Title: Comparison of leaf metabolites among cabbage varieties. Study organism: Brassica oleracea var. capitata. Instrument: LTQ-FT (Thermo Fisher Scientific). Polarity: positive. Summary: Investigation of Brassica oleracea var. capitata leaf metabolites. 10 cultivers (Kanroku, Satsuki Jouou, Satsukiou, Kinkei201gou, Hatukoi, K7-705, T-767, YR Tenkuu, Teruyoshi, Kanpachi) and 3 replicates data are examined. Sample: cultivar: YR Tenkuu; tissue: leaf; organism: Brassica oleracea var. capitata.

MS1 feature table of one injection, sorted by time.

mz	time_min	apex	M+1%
249.206	8.32	2.6e4	-
540.946	8.35	2.8e4	-
441.066	8.35	1.1e4	-
159.113	8.38	2.3e4	-
437.969	8.38	1.1e4	-
294.263	8.43	1.2e4	-
1495.744	8.49	1.4e4	-
391.284	8.49	1.2e4	-
377.032	8.49	1.2e4	-
310.113	8.49	1.1e4	-
223.550	8.49	9.8e3	-
360.150	8.49	9.5e3	-
402.087	8.52	1.7e4	-
818.412	8.52	1.3e4	-
198.185	8.52	1.1e4	-
195.087	8.52	1.1e4	-
409.018	8.55	3.6e4	-
378.039	8.55	2.4e4	-
906.428	8.55	1.5e4	-
159.113	8.58	2.8e4	-
294.264	8.58	1.0e4	-
379.029	8.58	9.0e3	-
308.091	8.61	1.7e4	-
381.035	8.61	1.5e4	-
382.029	8.61	1.1e4	-
409.008	8.61	6.2e3	-
438.967	8.61	5.6e3	-
437.972	8.65	3.9e4	-
234.061	8.65	1.0e4	-
308.000	8.65	7.6e3	-
249.206	8.68	2.1e4	-
207.159	8.68	8.2e3	-
236.180	8.68	6.7e3	-
266.226	8.68	4.9e3	-
329.006	8.71	1.4e4	-
438.980	8.74	3.1e4	-
210.058	8.74	1.5e4	-
230.990	8.74	1.4e4	-
1102.620	8.74	6.8e3	-
437.960	8.74	5.8e3	-
610.306	8.74	5.2e3	-
610.273	8.77	1.3e4	-
223.550	8.77	7.7e3	-
619.044	8.80	1.1e4	-
402.087	8.83	2.6e4	-
381.035	8.83	1.7e4	-
266.232	8.88	3.7e4	-
171.112	8.88	1.1e4	-
198.185	8.88	8.5e3	-
308.084	8.88	7.1e3	-
308.091	8.91	2.9e4	-
377.067	8.91	8.2e3	-
811.904	8.91	7.3e3	-
551.852	8.94	1.2e4	-
391.284	8.94	9.7e3	-
234.061	8.94	7.5e3	-
376.021	8.94	5.7e3	-
1118.766	8.94	5.5e3	-
380.036	8.97	8.9e3	-
230.990	9.03	9.6e3	-
143.117	9.03	5.1e3	-
249.206	9.06	2.6e4	-
906.929	9.06	1.5e4	-
195.087	9.06	1.1e4	-
1230.774	9.10	9.7e3	-
610.295	9.10	8.9e3	-
610.305	9.10	7.3e3	-
540.946	9.13	2.9e4	-
329.006	9.13	1.1e4	-
377.068	9.13	8.9e3	-
1101.732	9.13	6.5e3	-
236.184	9.19	2.7e4	-
308.000	9.19	7.7e3	-
281.008	9.19	6.1e3	-
1119.650	9.22	8.4e3	-
210.061	9.25	3.6e4	-
541.281	9.28	1.0e4	-
223.552	9.33	7.8e3	-
402.087	9.33	4.9e3	-
810.436	9.39	1.2e4	-
266.232	9.42	3.6e4	-
224.185	9.42	1.4e4	-
195.087	9.45	1.2e4	-
812.418	9.45	9.6e3	-
391.284	9.45	9.6e3	-
236.180	9.45	6.2e3	-
610.305	9.49	5.9e3	-
1123.676	9.52	1.3e4	-
224.011	9.52	7.1e3	-
308.000	9.52	6.9e3	-
1495.746	9.57	9.2e3	-
612.207	9.60	1.9e4	-
224.185	9.60	1.2e4	-
381.035	9.63	1.7e4	-
539.628	9.63	8.7e3	-
195.087	9.66	1.3e4	-
198.185	9.66	9.6e3	-
236.184	9.69	3.2e4	-
1146.752	9.72	1.6e4	76
818.913	9.72	1.0e4	-
223.555	9.72	8.0e3	-
268.060	9.72	6.3e3	-
811.438	9.72	6.0e3	-
811.902	9.72	6.0e3	-
172.133	9.72	5.1e3	-
382.029	9.76	1.2e4	-
171.076	9.76	8.7e3	-
609.233	9.76	4.5e3	-
551.351	9.80	1.9e4	-
207.159	9.80	6.0e3	-
469.353	9.83	2.9e4	47
818.411	9.83	1.3e4	-
224.185	9.87	1.1e4	-
1121.730	9.87	8.5e3	-
607.264	9.87	7.7e3	-
1139.650	9.93	8.9e3	-
1495.755	9.99	1.8e4	-
223.554	9.99	1.0e4	-
143.118	9.99	8.1e3	-
235.183	10.03	2.0e4	-
382.028	10.03	1.4e4	-
223.548	10.03	8.2e3	-
469.353	10.06	1.8e4	-
171.076	10.09	3.3e4	-
259.092	10.09	2.6e4	-
1119.647	10.09	6.1e3	-
391.284	10.12	1.2e4	-
309.997	10.12	9.3e3	-
437.971	10.15	3.9e4	-
171.076	10.15	3.2e4	-
1104.702	10.15	8.6e3	-
294.264	10.15	8.4e3	-
322.077	10.18	3.4e4	-
906.929	10.18	1.9e4	-
322.075	10.18	1.0e4	-
281.008	10.18	6.1e3	-
322.034	10.18	6.0e3	-
567.014	10.20	1.7e4	-
409.008	10.20	1.3e4	-
801.307	10.20	1.1e4	-
1102.623	10.20	8.3e3	-
210.059	10.25	3.6e4	25
210.058	10.25	3.2e4	-
249.206	10.25	1.9e4	-
619.056	10.25	1.3e4	-
162.076	10.25	1.3e4	-
599.057	10.25	1.2e4	-
500.047	10.25	1.2e4	-
437.960	10.25	1.1e4	-
541.282	10.25	8.5e3	-
236.184	10.27	2.8e4	-
601.045	10.27	2.0e4	-
234.061	10.27	1.7e4	-
402.083	10.27	1.6e4	-
381.035	10.27	1.6e4	-
630.000	10.27	8.8e3	-
438.967	10.27	8.0e3	-
171.077	10.30	2.0e4	-
631.006	10.30	1.9e4	-
230.990	10.30	1.5e4	-
308.000	10.30	1.3e4	-
402.077	10.30	8.8e3	-
409.016	10.33	1.5e4	-
198.185	10.33	6.8e3	-
1101.764	10.33	6.4e3	-
171.076	10.35	2.3e4	-
906.428	10.35	1.9e4	-
380.041	10.35	7.0e3	-
210.062	10.38	1.3e4	-
329.006	10.38	1.1e4	-
224.185	10.44	1.1e4	-
1119.644	10.44	6.9e3	-
377.045	10.44	4.8e3	-
1495.750	10.52	1.2e4	-
641.270	10.52	1.1e4	-
812.416	10.52	9.7e3	-
811.879	10.52	4.8e3	-
236.184	10.69	3.2e4	-
266.232	10.69	3.1e4	-
381.035	10.69	1.5e4	-
171.076	10.72	1.7e4	-
235.183	10.72	1.7e4	-
224.185	10.72	1.3e4	-
1101.735	10.72	6.0e3	-
391.283	10.75	9.7e3	-
811.901	10.75	8.8e3	-
1118.764	10.75	7.2e3	-
249.206	10.78	1.7e4	-
332.131	10.78	1.5e4	-
195.087	10.78	1.1e4	-
294.264	10.78	9.7e3	-
332.126	10.78	7.8e3	-
207.159	10.78	6.5e3	-
259.088	10.83	2.0e4	-
259.091	10.86	2.3e4	-
171.074	10.86	1.4e4	-
198.185	10.86	1.0e4	-
633.072	10.86	1.0e4	-
810.954	10.86	5.8e3	-
236.184	10.89	3.2e4	-
259.095	10.89	1.3e4	-
171.077	10.89	1.1e4	-
380.036	10.89	8.2e3	-
312.027	10.92	8.3e3	-
223.550	10.92	7.7e3	-
195.087	10.95	1.1e4	-
812.418	10.95	9.5e3	-
382.029	10.98	1.4e4	-
469.346	10.98	6.9e3	-
610.210	11.01	1.2e4	-
224.186	11.01	9.9e3	-
611.276	11.01	5.6e3	-
810.452	11.06	7.4e3	-
236.184	11.09	2.9e4	-
308.000	11.09	1.1e4	-
469.353	11.12	3.4e4	-
551.351	11.12	2.0e4	-
1118.643	11.12	1.3e4	-
610.305	11.12	6.2e3	-
143.118	11.12	6.1e3	-
540.946	11.16	2.7e4	-
391.283	11.16	1.1e4	-
308.269	11.16	9.9e3	-
334.148	11.19	1.8e4	-
249.206	11.19	1.5e4	-
307.081	11.19	1.4e4	-
1124.679	11.19	1.1e4	-
1139.650	11.21	9.3e3	-
274.006	11.21	6.4e3	-
613.159	11.24	1.8e4	-
811.904	11.24	9.5e3	-
469.353	11.29	3.9e4	-
324.206	11.29	1.1e4	-
224.185	11.29	9.4e3	-
198.185	11.32	9.0e3	-
1119.646	11.32	6.6e3	-
381.035	11.39	1.6e4	-
195.087	11.39	1.3e4	-
391.284	11.39	1.2e4	-
324.206	11.39	1.1e4	-
223.551	11.39	9.2e3	-
171.076	11.39	8.4e3	-
1104.702	11.39	7.0e3	-
540.593	11.42	5.5e3	-
1102.621	11.42	5.4e3	-
1101.733	11.42	4.9e3	-
1146.752	11.45	1.6e4	78
1118.764	11.45	4.7e3	-
380.036	11.53	7.2e3	-
470.356	11.56	1.8e4	-
224.185	11.56	1.0e4	-
308.000	11.56	7.3e3	-
378.039	11.59	2.6e4	-
307.083	11.59	1.3e4	-
753.066	11.59	4.1e3	-
540.612	11.62	3.6e4	-
267.236	11.62	5.4e3	-
391.284	11.65	1.2e4	-
182.081	11.68	1.9e4	-
249.206	11.68	1.7e4	-
223.107	11.68	1.4e4	-
381.035	11.72	1.8e4	-
379.038	11.76	3.8e4	-
811.439	11.76	7.0e3	-
236.180	11.79	8.7e3	-
309.997	11.79	7.9e3	-
610.179	11.79	5.4e3	-
382.029	11.82	1.3e4	-
469.339	11.82	7.7e3	-
1119.646	11.82	6.6e3	-
263.142	11.85	2.1e4	-
380.300	11.85	1.8e4	-
268.061	11.85	1.2e4	-
377.032	11.85	9.5e3	-
235.182	11.88	1.7e4	-
182.081	11.91	3.7e4	-
818.914	11.91	1.3e4	-
469.353	11.94	3.3e4	-
274.006	11.94	9.8e3	-
182.081	11.99	1.8e4	-
753.064	11.99	1.7e4	-
612.207	12.02	1.9e4	-
1233.790	12.05	3.3e4	-
319.150	12.05	3.1e4	-
223.550	12.05	1.4e4	-
811.402	12.07	2.8e4	-
610.273	12.07	1.9e4	-
308.000	12.07	1.6e4	-
132.100	12.07	1.6e4	-
132.101	12.10	2.5e4	-
223.547	12.10	2.2e4	-
132.102	12.10	2.0e4	-
263.137	12.13	3.3e4	-
609.302	12.13	2.3e4	-
1101.619	12.13	1.5e4	-
236.183	12.20	3.6e4	-
149.074	12.20	1.3e4	-
182.079	12.23	3.5e4	-
313.115	12.23	3.2e4	-
223.104	12.23	2.9e4	-
182.080	12.23	2.1e4	-
266.232	12.23	2.0e4	-
1118.644	12.26	7.7e3	-
235.176	12.28	2.7e4	-
381.035	12.28	2.1e4	-
1123.676	12.28	2.0e4	-
540.611	12.31	3.0e4	71
810.437	12.31	1.1e4	-
1120.725	12.34	1.6e4	-
1146.752	12.38	2.4e4	-
249.206	12.38	1.8e4	-
818.912	12.38	1.3e4	-
174.131	12.46	2.6e4	-
380.300	12.46	2.5e4	-
625.275	12.46	2.0e4	-
610.260	12.49	2.2e4	-
132.101	12.49	2.0e4	-
378.043	12.49	1.3e4	-
1495.733	12.51	2.9e4	-
382.029	12.51	1.4e4	-
236.180	12.51	7.9e3	-
755.061	12.54	1.1e4	-
610.210	12.67	2.4e4	-
612.208	12.70	3.0e4	-
1146.752	12.74	3.1e4	75
195.087	12.74	1.3e4	-
253.126	12.77	2.2e4	-
308.270	12.77	1.0e4	-
470.356	12.79	2.4e4	-
298.186	12.79	2.1e4	-
812.418	12.79	1.4e4	-
253.123	12.82	1.4e4	-
268.061	12.87	1.4e4	-
198.185	12.87	7.0e3	-
171.076	12.87	4.9e3	-
274.006	12.90	1.2e4	-
540.593	12.90	6.7e3	-
811.455	12.90	5.3e3	-
342.137	12.93	1.5e4	-
810.451	12.93	6.1e3	-
249.206	12.96	1.9e4	-
198.185	12.96	1.0e4	-
143.118	12.96	6.6e3	-
798.287	12.99	3.5e4	-
781.260	12.99	2.8e4	-
308.269	12.99	9.9e3	-
236.185	12.99	5.9e3	-
470.343	13.02	4.7e3	-
285.039	13.06	2.0e4	-
294.263	13.06	9.4e3	-
469.339	13.06	8.3e3	-
811.439	13.06	8.2e3	-
818.396	13.06	7.8e3	-
607.264	13.06	7.0e3	-
1140.652	13.06	5.9e3	-
268.061	13.11	1.4e4	-
1148.759	13.11	1.0e4	-
249.206	13.14	1.5e4	-
224.185	13.17	1.2e4	-
811.902	13.17	1.1e4	-
224.012	13.20	1.0e4	-
470.356	13.23	2.7e4	-
381.035	13.23	1.6e4	-
818.913	13.23	1.2e4	-
519.181	13.26	2.7e4	-
236.184	13.30	3.6e4	-
308.269	13.30	1.2e4	-
613.211	13.30	7.1e3	-
508.158	13.30	4.5e3	-
381.027	13.34	4.9e3	-
489.159	13.38	2.1e4	-
308.000	13.38	1.1e4	-
670.200	13.41	1.1e4	-
541.280	13.44	1.4e4	-
1125.683	13.44	6.4e3	-
469.347	13.47	8.7e3	-
1101.735	13.50	7.7e3	-
810.954	13.50	6.7e3	-
551.351	13.53	2.1e4	-
506.186	13.53	1.5e4	-
195.087	13.53	1.4e4	-
224.185	13.53	1.2e4	-
378.019	13.53	3.2e3	-
489.160	13.58	2.4e4	-
326.142	13.58	1.7e4	-
382.028	13.58	1.4e4	-
612.288	13.58	8.0e3	-
1119.646	13.58	8.0e3	-
495.114	13.58	7.9e3	-
609.235	13.58	5.9e3	-
379.044	13.58	5.8e3	-
811.904	13.61	1.2e4	-
198.185	13.61	1.1e4	-
224.011	13.61	9.6e3	-
360.131	13.67	1.6e4	-
610.295	13.67	1.1e4	-
360.132	13.70	1.9e4	-
381.035	13.70	1.7e4	-
274.006	13.70	1.2e4	-
1140.653	13.70	8.8e3	-
